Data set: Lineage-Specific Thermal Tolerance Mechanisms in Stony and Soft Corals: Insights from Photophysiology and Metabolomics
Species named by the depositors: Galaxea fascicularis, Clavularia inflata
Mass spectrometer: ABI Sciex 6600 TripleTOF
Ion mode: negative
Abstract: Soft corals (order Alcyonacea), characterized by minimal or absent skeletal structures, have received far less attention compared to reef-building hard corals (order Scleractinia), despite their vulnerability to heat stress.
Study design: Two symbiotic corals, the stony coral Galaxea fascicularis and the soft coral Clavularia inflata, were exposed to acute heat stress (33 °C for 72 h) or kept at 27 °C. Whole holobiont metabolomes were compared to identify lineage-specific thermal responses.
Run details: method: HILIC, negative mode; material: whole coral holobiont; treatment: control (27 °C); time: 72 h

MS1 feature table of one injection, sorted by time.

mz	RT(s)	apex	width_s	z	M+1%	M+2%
273.086	66	4.1e3	7	-	-	-
308.122	66	3.8e3	6	-	-	-
154.050	66	3.7e3	6	-	-	-
362.132	66	3.5e3	17	-	-	-
210.007	67	3.0e4	15	-	-	-
562.311	67	2.7e4	13	1	36	-
245.032	67	1.7e4	12	-	-	-
177.033	67	9.6e3	12	-	-	-
300.066	67	6.8e3	7	-	-	-
372.095	67	5.8e3	33	-	-	-
487.179	67	4.5e3	50	-	-	-
381.119	67	4.2e3	8	-	-	-
359.115	67	4.1e3	12	-	-	-
278.108	67	3.9e3	13	-	-	-
681.338	67	3.7e3	3	-	-	-
546.168	67	3.6e3	24	-	-	-
645.356	67	3.6e3	5	-	-	-
220.146	67	3.5e3	31	-	-	-
222.076	67	3.3e3	13	-	-	-
416.207	67	3.1e3	6	-	-	-
150.022	67	3.1e3	4	-	-	-
366.095	67	2.9e3	16	-	-	-
194.046	67	2.9e3	10	-	-	-
144.038	67	2.6e3	17	-	-	-
967.512	67	2.5e3	5	-	-	-
282.059	67	2.5e3	4	-	-	-
839.492	67	1.2e4	11	1	44	-
611.215	67	8.9e3	7	-	-	-
475.226	67	6.1e3	9	-	-	-
231.072	67	4.9e3	39	-	-	-
195.076	67	4.7e3	10	-	-	-
273.221	67	4.5e3	10	-	-	-
666.245	67	4.4e3	6	-	-	-
250.117	67	3.3e3	23	-	-	-
831.575	67	3.2e3	4	-	-	-
119.976	67	2.6e3	9	-	-	-
337.235	68	4.0e4	18	1	21	-
713.248	68	1.7e4	12	1	41	-
453.246	68	1.3e4	5	1	39	-
815.491	68	1.3e4	13	1	40	-
281.113	68	1.2e4	14	-	-	-
137.060	68	7.7e3	13	-	-	-
365.098	68	6.9e3	20	-	-	-
387.140	68	4.9e3	6	-	-	-
553.176	68	4.5e3	5	-	-	-
371.195	68	4.4e3	8	-	-	-
182.045	68	3.6e3	19	-	-	-
516.135	68	3.4e3	12	-	-	-
813.478	69	2.5e4	14	-	-	-
395.138	69	1.0e4	7	-	-	-
845.551	69	7.4e3	5	-	-	-
844.576	69	5.6e3	10	-	-	-
547.228	69	5.1e3	10	-	-	-
171.076	69	4.5e3	8	-	-	-
208.020	69	4.5e3	29	-	-	-
180.065	69	3.5e3	11	-	-	-
204.071	69	3.0e3	8	-	-	-
484.133	69	2.9e3	7	-	-	-
333.083	69	2.8e3	8	-	-	-
322.104	69	2.1e4	15	1	31	-
188.001	69	1.5e4	19	-	-	-
169.086	69	4.6e3	4	-	-	-
634.467	69	3.3e3	5	-	-	-
223.096	69	3.0e3	5	-	-	-
367.210	70	2.8e4	8	1	22	-
336.142	70	4.0e3	13	-	-	-
817.510	71	2.4e4	12	1	52	-
242.063	71	2.3e4	8	-	-	-
814.481	71	1.2e4	12	-	-	-
237.033	71	1.1e4	15	1	23	-
207.044	71	9.7e3	21	-	-	-
261.054	71	9.5e3	37	-	-	-
636.219	71	5.5e3	16	-	-	-
267.195	71	5.0e3	12	-	-	-
255.051	71	4.8e3	5	-	-	-
290.104	71	4.4e3	12	-	-	-
376.110	71	4.3e3	9	-	-	-
755.286	71	4.2e3	6	-	-	-
245.091	71	3.6e3	19	-	-	-
949.586	71	3.5e3	9	-	-	-
594.340	71	3.4e3	8	-	-	-
359.087	71	3.1e3	9	-	-	-
819.524	71	3.6e4	12	1	46	26
116.928	71	3.3e4	67	-	-	-
494.174	71	2.8e4	16	1	26	-
511.172	71	1.8e4	30	1	29	-
185.043	71	1.7e4	30	-	-	-
403.259	71	1.2e4	11	-	-	-
787.461	71	1.2e4	10	-	-	-
236.083	71	7.8e3	4	-	-	-
258.060	71	6.5e3	48	-	-	-
349.235	71	5.3e3	10	-	-	-
345.071	71	4.4e3	5	-	-	-
137.034	71	4.1e3	24	-	-	-
117.928	71	4.1e3	43	-	-	-
243.048	71	3.9e3	9	-	-	-
247.072	71	3.7e3	21	-	-	-
823.543	71	3.6e3	8	-	-	-
181.033	71	3.3e3	23	-	-	-
72.993	71	3.3e3	20	-	-	-
700.256	71	3.0e3	3	-	-	-
119.023	71	2.9e3	12	-	-	-
454.145	71	2.8e3	3	-	-	-
769.496	72	2.5e4	12	1	40	-
771.513	72	2.0e4	10	1	47	-
276.086	72	1.8e4	16	-	-	-
789.479	72	1.4e4	12	1	51	-
197.062	72	1.2e4	16	-	-	-
541.198	72	6.9e3	8	-	-	-
621.433	72	6.7e3	7	-	-	-
612.231	72	4.6e3	10	-	-	-
572.269	72	4.2e3	14	-	-	-
220.061	72	4.0e3	22	-	-	-
486.168	72	3.7e3	5	-	-	-
281.074	72	3.2e3	5	-	-	-
673.238	72	2.7e3	5	-	-	-
89.024	73	3.3e4	29	-	-	-
208.060	73	2.8e4	8	-	-	-
379.148	73	9.8e3	7	-	-	-
164.071	73	7.1e3	7	-	-	-
830.567	73	6.2e3	15	1	53	-
100.003	73	4.7e3	29	-	-	-
293.210	73	3.7e3	3	-	-	-
429.113	73	3.4e3	14	-	-	-
388.086	73	3.2e3	4	-	-	-
1074.566	73	3.0e3	7	-	-	-
500.228	73	2.9e3	8	-	-	-
184.061	73	2.8e3	16	-	-	-
96.960	73	2.4e3	7	-	-	-
266.104	73	2.3e3	6	-	-	-
254.102	73	2.4e4	7	1	17	-
141.055	73	1.7e4	8	-	-	-
206.022	73	1.1e4	40	-	-	-
118.022	73	9.2e3	29	-	-	-
241.054	73	9.0e3	18	-	-	-
785.446	73	7.0e3	12	1	41	-
285.071	73	5.6e3	24	-	-	-
481.159	73	5.0e3	15	-	-	-
788.465	73	4.8e3	11	-	-	-
273.084	73	4.1e3	10	-	-	-
543.143	73	4.1e3	18	-	-	-
381.120	73	4.0e3	6	-	-	-
376.107	73	4.0e3	10	-	-	-
533.137	73	3.8e3	22	-	-	-
353.133	73	3.3e3	9	-	-	-
396.121	73	3.1e3	13	-	-	-
140.035	73	2.9e3	28	-	-	-
215.102	73	2.9e3	7	-	-	-
199.133	74	3.2e4	7	1	13	-
566.312	74	1.5e4	7	1	30	-
743.494	74	1.2e4	11	1	48	29
480.159	74	8.3e3	33	-	-	-
652.261	74	6.3e3	22	-	-	-
453.148	74	5.2e3	18	-	-	-
779.494	74	5.0e3	13	1	42	-
219.050	74	4.8e3	43	-	-	-
500.137	74	4.0e3	17	-	-	-
699.230	74	3.9e3	7	-	-	-
544.155	74	2.7e3	13	-	-	-
371.095	75	7.5e3	7	-	-	-
236.074	75	6.6e3	44	-	-	-
246.075	75	6.4e3	20	-	-	-
217.143	75	6.3e3	5	-	-	-
375.218	75	5.1e3	24	-	-	-
170.996	75	3.9e3	11	-	-	-
193.053	75	3.5e3	11	-	-	-
396.205	75	3.5e3	14	-	-	-
362.096	75	3.0e3	9	-	-	-
755.491	75	2.6e3	5	-	-	-
127.998	75	9.8e3	16	-	-	-
273.185	75	5.4e3	5	-	-	-
905.485	75	4.6e3	13	-	-	-
323.090	75	4.4e3	11	-	-	-
903.471	75	4.0e3	9	-	-	-
583.184	75	3.8e3	12	-	-	-
369.084	75	3.6e3	8	-	-	-
432.100	75	3.4e3	11	-	-	-
848.444	75	2.6e3	5	-	-	-
761.448	76	3.9e4	15	1	51	-
291.195	76	1.4e4	5	-	-	-
763.039	76	4.6e3	12	-	-	-
761.030	76	3.9e3	11	-	-	-
218.029	77	1.9e4	14	-	-	-
548.295	77	1.2e4	12	1	41	-
245.023	77	6.9e3	9	-	-	-
191.026	77	5.8e3	5	-	-	-
277.097	77	5.7e3	7	-	-	-
147.029	77	3.9e3	15	-	-	-
850.455	77	3.8e3	11	-	-	-
115.039	77	2.2e3	5	-	-	-
394.123	77	3.2e4	22	-	-	-
223.071	77	2.5e4	25	-	-	-
347.185	77	1.6e4	21	-	-	-
904.551	77	3.0e3	9	-	-	-
168.030	77	2.6e3	5	-	-	-
264.087	78	3.6e4	18	-	-	-
547.228	78	8.7e3	5	-	-	-
352.082	78	6.5e3	15	-	-	-
343.089	78	5.9e3	5	-	-	-
98.024	79	7.5e3	34	-	-	-
